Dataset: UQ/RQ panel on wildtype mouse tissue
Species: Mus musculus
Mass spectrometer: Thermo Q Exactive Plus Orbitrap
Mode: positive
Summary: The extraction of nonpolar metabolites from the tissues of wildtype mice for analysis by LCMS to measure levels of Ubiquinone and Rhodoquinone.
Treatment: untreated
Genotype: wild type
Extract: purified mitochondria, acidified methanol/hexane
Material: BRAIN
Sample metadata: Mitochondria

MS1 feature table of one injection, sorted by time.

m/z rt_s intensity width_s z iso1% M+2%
877.535 1 6.8e4 3 - - -
891.452 1 3.8e4 1 - - -
862.516 2 3.6e4 1 - - -
870.486 2 3.4e4 5 - - -
958.519 2 3.2e4 1 - - -
824.467 3 5.0e4 1 - - -
859.536 3 1.1e5 2 - - -
855.566 3 6.4e4 1 - - -
890.593 3 3.2e4 2 - - -
850.468 4 5.4e4 1 - - -
600.503 4 4.9e4 11 - - -
934.522 4 3.2e4 2 - - -
818.578 4 9.7e4 2 - - -
874.481 4 5.0e4 2 - - -
859.527 4 1.1e5 2 - - -
826.469 4 3.9e4 3 - - -
883.512 4 3.9e4 4 - - -
759.559 5 1.0e5 1 - - -
824.470 5 5.3e4 13 - - -
930.596 5 3.8e4 7 - - -
894.482 5 3.9e4 5 - - -
800.027 5 3.4e4 12 - - -
818.570 5 8.7e4 3 - - -
866.455 5 4.1e4 1 - - -
850.469 5 4.6e4 2 - - -
890.605 6 3.7e4 1 - - -
820.607 6 7.4e4 1 - - -
891.449 6 4.0e4 1 - - -
831.498 6 8.8e4 6 - - -
820.629 6 7.5e4 5 - - -
859.536 6 1.1e5 1 - - -
881.515 6 7.1e4 9 - - -
826.480 6 3.2e4 2 - - -
802.687 7 3.7e4 13 - - -
866.466 7 4.7e4 2 - - -
849.471 7 3.3e4 1 - - -
850.480 7 4.7e4 3 - - -
759.578 7 1.2e5 3 - - -
856.528 7 1.1e5 24 - - -
882.525 7 7.7e4 5 - - -
891.466 7 3.5e4 3 - - -
820.629 7 7.3e4 1 - - -
862.519 7 3.5e4 1 - - -
903.595 7 4.8e4 1 - - -
907.593 8 5.9e4 2 - - -
861.520 8 5.7e4 7 - - -
874.485 8 5.6e4 3 - - -
862.504 8 4.9e4 1 - - -
850.490 8 3.3e4 1 - - -
822.469 8 1.1e5 21 - - -
859.526 8 1.1e5 8 - - -
848.482 8 3.3e4 1 - - -
886.541 8 6.8e4 1 - - -
931.520 8 4.0e4 9 - - -
907.623 9 6.7e4 1 - - -
866.465 9 4.7e4 3 - - -
803.563 9 3.7e4 3 - - -
903.571 9 4.6e4 1 - - -
818.570 9 8.1e4 4 - - -
776.854 9 3.9e4 3 - - -
886.542 10 6.4e4 1 - - -
819.577 10 5.1e4 10 - - -
850.492 10 3.4e4 1 - - -
759.578 10 1.1e5 2 - - -
820.630 10 7.9e4 2 - - -
855.571 10 6.2e4 9 - - -
841.552 10 3.5e4 5 - - -
877.531 10 6.3e4 1 - - -
891.466 10 3.4e4 15 - - -
874.477 11 5.3e4 5 - - -
862.519 11 3.4e4 3 - - -
928.584 11 1.0e5 1 - - -
880.515 11 8.4e4 4 - - -
870.476 11 3.4e4 2 - - -
755.559 11 4.1e4 4 - - -
856.523 11 9.6e4 1 - - -
886.565 11 5.6e4 1 - - -
876.528 12 1.1e5 14 - - -
898.482 12 3.6e4 2 - - -
883.511 12 3.2e4 2 - - -
826.478 12 3.2e4 4 - - -
890.460 12 4.6e4 1 - - -
878.574 12 5.5e4 1 - - -
866.453 12 5.2e4 2 - - -
886.541 12 5.1e4 1 - - -
930.592 12 3.2e4 1 - - -
866.468 12 4.5e4 2 - - -
600.502 12 4.4e4 17 - - -
850.491 12 3.5e4 1 - - -
890.590 12 3.4e4 7 - - -
859.536 13 1.1e5 2 - - -
882.515 13 6.5e4 3 - - -
765.527 13 5.1e4 1 - - -
903.596 13 4.7e4 2 - - -
760.871 13 3.3e4 1 - - -
861.516 13 5.4e4 10 - - -
848.480 13 4.7e4 11 - - -
907.620 13 7.4e4 7 - - -
832.240 13 4.3e4 9 - - -
768.177 13 3.5e4 1 - - -
874.488 14 4.7e4 3 - - -
818.585 14 7.5e4 5 - - -
881.518 14 5.2e4 2 - - -
714.541 14 3.7e4 18 - - -
890.433 14 6.1e4 7 - - -
877.526 14 5.8e4 2 - - -
883.532 14 3.9e4 1 - - -
870.483 14 3.3e4 5 - - -
862.510 15 4.3e4 4 - - -
903.568 15 4.1e4 2 - - -
886.543 15 5.9e4 1 - - -
890.461 15 4.7e4 1 - - -
829.539 15 3.3e4 4 - - -
881.505 15 5.0e4 1 - - -
721.576 15 7.9e4 3 - - -
908.502 15 4.6e4 1 - - -
755.563 15 4.3e4 5 - - -
880.515 15 7.2e4 6 - - -
821.632 15 4.3e4 1 - - -
874.476 16 3.9e4 1 - - -
721.576 16 8.8e4 1 - - -
912.577 16 5.0e4 6 - - -
903.573 16 4.8e4 1 - - -
872.710 16 3.2e4 14 - - -
866.472 16 4.0e4 1 - - -
859.537 16 1.1e5 4 - - -
820.609 16 6.9e4 10 - - -
944.482 16 3.2e4 6 - - -
844.496 16 3.7e4 1 - - -
841.548 16 3.6e4 4 - - -
898.481 16 3.6e4 13 - - -
878.571 17 6.1e4 6 - - -
890.457 17 4.4e4 1 - - -
850.475 17 4.1e4 2 - - -
832.252 17 3.7e4 1 - - -
886.542 17 5.7e4 3 - - -
850.491 17 3.8e4 4 - - -
874.489 17 4.4e4 1 - - -
874.483 17 4.9e4 8 - - -
759.579 17 1.2e5 9 - - -
882.514 17 6.3e4 2 - - -
792.307 17 5.0e4 9 - - -
903.570 17 4.0e4 2 - - -
870.473 17 3.6e4 1 - - -
881.513 18 5.4e4 3 - - -
907.592 18 5.9e4 1 - - -
824.463 18 4.6e4 1 - - -
847.486 18 4.1e4 1 - - -
829.533 18 3.3e4 4 - - -
866.454 18 5.1e4 6 - - -
878.552 18 4.5e4 1 - - -
764.616 18 3.3e4 1 - - -
832.251 18 4.7e4 1 - - -
855.578 18 5.5e4 1 - - -
882.518 18 5.3e4 1 - - -
802.685 18 3.5e4 1 - - -
760.871 19 3.7e4 2 - - -
826.479 19 3.2e4 4 - - -
886.561 19 5.8e4 3 - - -
866.473 19 3.9e4 1 - - -
850.487 19 4.6e4 4 - - -
844.509 19 3.5e4 3 - - -
802.563 19 5.9e4 24 - - -
890.459 19 4.7e4 1 - - -
862.513 19 4.0e4 8 - - -
890.588 19 3.5e4 8 - - -
864.510 19 3.2e4 1 - - -
882.501 19 4.8e4 1 - - -
765.517 19 5.5e4 14 - - -
721.576 20 8.3e4 4 - - -
831.483 20 7.5e4 11 - - -
855.571 20 5.1e4 4 - - -
818.588 20 6.3e4 8 - - -
828.540 20 5.7e4 3 - - -
891.452 20 3.4e4 1 - - -
929.579 20 5.0e4 1 - - -
773.583 20 3.9e4 12 - - -
759.562 20 1.2e5 1 - - -
768.178 20 3.3e4 3 - - -
878.577 20 4.8e4 2 - - -
903.570 20 3.9e4 2 - - -
877.543 21 5.7e4 1 1 82 -
844.495 21 4.0e4 1 - - -
893.495 21 4.3e4 1 1 64 -
803.566 21 3.7e4 6 - - -
759.579 21 1.1e5 1 - - -
943.482 21 3.8e4 6 - - -
907.620 21 7.3e4 5 - - -
824.475 21 4.5e4 4 - - -
768.927 21 4.1e4 5 - - -
908.509 21 4.1e4 1 - - -
829.531 21 3.2e4 2 - - -
773.581 21 3.5e4 5 - - -
890.459 22 4.4e4 1 - - -
861.511 22 4.8e4 4 - - -
882.520 22 4.9e4 1 1 80 -
867.473 22 3.4e4 17 - - -
828.546 22 5.3e4 7 - - -
912.559 22 3.8e4 1 - - -
850.474 22 4.8e4 2 - - -
878.580 22 4.1e4 2 - - -
850.493 23 3.4e4 1 - - -
931.522 23 3.4e4 7 - - -
826.480 23 3.2e4 4 - - -
839.535 23 7.7e4 6 - - -
824.465 23 4.5e4 3 - - -
908.523 23 3.7e4 2 - - -
859.535 23 1.0e5 1 - - -
881.511 23 6.1e4 6 - - -
890.457 23 4.5e4 1 - - -
841.555 23 3.4e4 8 - - -
903.589 23 5.2e4 2 - - -
844.507 23 3.3e4 2 - - -
907.614 24 7.2e4 4 - - -
800.526 24 8.0e4 18 - - -
886.563 24 5.9e4 6 - - -
824.477 24 4.8e4 3 - - -
733.595 24 1.4e5 1 - - -
957.532 24 3.8e4 2 - - -
721.577 24 8.0e4 4 - - -
841.561 24 3.4e4 2 - - -
875.492 24 3.3e4 2 - - -
832.241 24 4.6e4 9 - - -
880.518 24 6.4e4 3 - - -
844.503 24 3.6e4 1 - - -
908.520 24 3.2e4 1 - - -
912.577 25 5.7e4 6 - - -
893.491 25 4.6e4 1 - - -
903.594 25 5.9e4 2 - - -
718.634 25 3.8e4 2 - - -
884.539 25 1.4e5 2 - - -
684.245 25 1.3e5 3 - - -
876.556 25 8.5e4 2 - - -
850.496 25 3.2e4 1 - - -
928.597 25 9.9e4 9 - - -
689.209 25 9.0e4 2 1 30 23
776.788 26 4.8e4 14 - - -
929.592 26 5.0e4 3 1 66 -
731.179 26 5.7e4 2 - - -
890.580 26 5.1e4 2 - - -
776.854 26 6.0e4 14 - - -
672.910 26 5.5e4 4 - - -
775.139 26 3.8e4 2 - - -
877.264 26 3.8e4 2 - - -
650.393 26 9.6e4 4 - - -
686.211 26 6.8e4 1 - - -
856.582 26 6.4e4 2 - - -
761.147 26 6.1e4 2 - - -
819.576 26 4.3e4 9 - - -
840.557 26 4.2e4 2 - - -
738.435 26 4.0e4 2 - - -
882.532 26 3.5e4 1 - - -
733.211 26 3.5e4 2 - - -
714.209 26 7.9e4 4 - - -
922.720 26 4.4e4 5 - - -
721.579 26 9.3e4 1 - - -
672.407 26 8.4e4 4 1 30 -
759.178 26 6.8e4 2 - - -
716.210 26 6.5e4 2 1 37 -
716.432 26 5.7e4 4 2 68 -
708.225 27 1.1e5 4 - - -
864.323 27 7.1e4 3 - - -
606.869 27 5.9e4 2 - - -
916.928 27 4.2e4 2 - - -
753.855 27 4.1e4 4 2 80 -
694.421 27 7.8e4 4 2 59 -
839.554 27 4.4e4 1 - - -
746.358 27 3.3e4 2 - - -
686.219 27 7.6e4 3 - - -
757.861 27 6.0e4 2 1 42 -
650.894 27 5.1e4 3 - - -
972.578 27 3.7e4 3 - - -
875.269 27 8.5e4 3 1 40 -
704.212 27 8.1e4 2 2 96 -
883.756 27 7.0e4 1 - - -
628.375 27 6.2e4 2 2 92 -
749.872 27 4.9e4 4 1 56 -
742.161 27 4.3e4 2 - - -
877.561 27 3.2e4 1 - - -
704.269 27 1.1e5 3 - - -
606.367 27 9.2e4 4 - - -
764.522 27 7.7e4 4 - - -
702.541 27 4.5e4 14 - - -
768.928 27 3.8e4 5 - - -
738.154 27 3.6e4 3 - - -
729.205 27 3.4e4 2 - - -
800.547 27 6.4e4 3 - - -
776.792 27 5.9e4 1 - - -
858.535 27 3.9e4 1 - - -
773.591 27 3.5e4 1 - - -
745.849 27 6.3e4 2 - - -
884.260 27 4.9e4 3 - - -
758.361 27 3.6e4 4 - - -
687.209 28 3.5e4 1 - - -
830.555 28 9.8e4 5 - - -
928.764 28 5.4e4 1 - - -
684.206 28 9.8e4 3 - - -
765.520 28 5.7e4 1 - - -
620.435 28 4.8e4 4 - - -
773.598 28 4.0e4 2 - - -
887.731 28 3.5e4 2 - - -
772.575 28 1.3e5 10 - - -
706.536 28 1.0e5 4 1 41 -
805.566 28 7.7e4 5 - - -
885.748 28 7.3e4 3 - - -
864.640 28 5.1e4 2 - - -
678.477 28 4.9e4 3 - - -
953.772 28 4.8e4 2 - - -
716.551 28 3.6e4 1 - - -
607.371 28 3.2e4 3 - - -
738.557 28 8.9e4 3 - - -
705.561 28 3.9e4 3 - - -
914.758 28 3.7e4 1 - - -
858.732 28 1.3e5 2 1 59 -
797.587 28 9.1e4 9 - - -
855.569 28 9.0e4 3 - - -
878.568 28 7.0e4 3 1 62 -
976.769 28 7.0e4 3 - - -
776.322 28 6.9e4 4 - - -
738.549 28 6.9e4 3 - - -
819.587 28 5.0e4 4 - - -
827.701 28 4.0e4 3 - - -
833.586 29 1.4e5 4 - - -
886.733 29 9.6e4 2 - - -
872.708 29 9.4e4 2 1 53 -
829.714 29 9.0e4 2 1 42 -
950.758 29 8.6e4 2 - - -
790.651 29 8.1e4 1 - - -
924.739 29 7.7e4 2 1 56 -
755.564 29 7.3e4 7 - - -
827.280 29 5.9e4 1 - - -
792.309 29 5.7e4 4 - - -
862.627 29 5.7e4 2 - - -
765.532 29 5.4e4 4 - - -
634.450 29 4.9e4 3 - - -
841.716 29 4.5e4 1 - - -
611.539 29 4.1e4 2 - - -
644.495 29 4.0e4 3 - - -
866.654 29 3.8e4 1 - - -
785.581 29 1.4e5 4 - - -
898.729 29 1.2e5 2 1 54 -
776.855 29 1.0e5 2 - - -
748.622 29 1.0e5 2 - - -
802.571 29 8.4e4 2 1 55 -
883.256 29 7.8e4 3 - - -
912.744 29 6.6e4 3 1 49 -
769.846 29 6.4e4 3 - - -
840.647 29 5.6e4 1 - - -
831.558 29 5.5e4 3 - - -
745.862 29 4.8e4 2 - - -
703.551 29 4.3e4 2 - - -
736.446 29 3.7e4 2 - - -
818.573 29 9.6e4 4 - - -
818.731 29 8.9e4 1 - - -
860.608 29 4.8e4 1 - - -
688.524 29 3.8e4 3 - - -
735.710 29 3.5e4 3 - - -
832.721 29 3.4e4 1 1 74 -
651.698 29 3.2e4 1 - - -
802.552 29 8.1e4 1 - - -
696.436 29 7.4e4 1 - - -
965.661 29 1.3e5 1 1 56 39
923.372 29 1.2e5 1 1 40 -
955.680 29 1.1e5 1 - - -
939.640 29 1.1e5 1 1 47 -
652.411 29 1.1e5 1 1 35 -
776.260 29 9.4e4 9 - - -
619.340 29 7.3e4 1 1 49 -
692.523 29 6.4e4 4 - - -
648.376 29 6.4e4 1 - - -
702.534 29 6.1e4 2 - - -
600.228 29 5.5e4 1 1 48 -
973.659 29 5.3e4 1 - - -
692.407 29 5.0e4 2 - - -
974.679 29 4.2e4 1 - - -
714.547 29 3.2e4 2 - - -
604.357 29 6.4e4 1 - - -
618.149 29 6.4e4 1 - - -
856.577 29 5.5e4 2 - - -
774.261 29 4.2e4 1 - - -
903.574 29 3.9e4 2 - - -
748.268 29 3.8e4 1 - - -
816.549 29 4.5e4 1 - - -
936.317 29 4.5e4 1 - - -
977.675 29 4.1e4 1 - - -
846.481 29 3.7e4 1 - - -
929.591 29 3.7e4 2 - - -
800.530 29 7.0e4 1 - - -
828.541 30 4.1e4 1 - - -
858.523 30 6.0e4 1 - - -
877.562 30 4.3e4 1 - - -
912.563 30 3.5e4 1 - - -
910.552 30 6.8e4 1 - - -
886.552 30 5.9e4 3 - - -
612.183 30 3.4e4 1 - - -
852.508 30 3.3e4 1 - - -
677.204 30 3.8e4 1 - - -
821.614 30 3.7e4 3 - - -
655.143 30 3.4e4 1 - - -
635.143 30 1.1e5 1 1 25 -
